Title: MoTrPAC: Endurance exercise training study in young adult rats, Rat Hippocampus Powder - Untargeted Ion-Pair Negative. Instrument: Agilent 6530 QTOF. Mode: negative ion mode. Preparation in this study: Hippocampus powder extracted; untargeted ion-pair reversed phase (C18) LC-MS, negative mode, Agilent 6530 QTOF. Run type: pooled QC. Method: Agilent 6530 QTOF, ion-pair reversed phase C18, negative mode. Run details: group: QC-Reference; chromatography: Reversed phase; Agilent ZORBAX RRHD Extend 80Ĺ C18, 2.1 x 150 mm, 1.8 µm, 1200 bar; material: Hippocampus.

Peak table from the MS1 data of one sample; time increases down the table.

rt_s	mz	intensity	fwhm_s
361	459.011	1.1e3	5
361	554.823	8.4e2	7
362	153.869	1.4e3	9
364	399.949	1.1e3	15
364	401.945	9.9e2	12
369	436.942	9.4e2	9
370	153.869	1.2e3	14
381	195.811	8.6e2	8
382	197.808	1.5e3	6
382	199.804	9.8e2	4
386	406.317	1.6e3	11
386	526.171	9.0e2	6
389	643.076	1.6e3	11
389	395.055	9.4e2	9
389	441.032	7.8e2	8
390	501.052	2.5e3	10
390	471.040	1.4e3	11
390	613.065	1.3e3	9
390	537.079	1.1e3	10
390	637.058	8.6e2	10
391	425.066	2.0e3	11
391	459.005	2.0e3	9
391	307.034	1.7e3	6
391	655.046	8.2e2	10
392	389.038	1.3e3	12
392	549.036	1.3e3	4
392	607.048	1.1e3	7
392	346.989	1.0e3	12
392	477.057	8.8e2	7
392	507.067	8.6e2	11
393	595.033	1.1e3	5
393	368.972	9.0e2	10
394	450.975	1.1e3	16
394	420.964	1.1e3	7
394	447.048	8.1e2	4
395	533.107	1.8e3	4
395	503.096	1.5e3	6
395	461.047	1.4e3	5
395	391.082	1.4e3	8
395	565.018	1.2e3	11
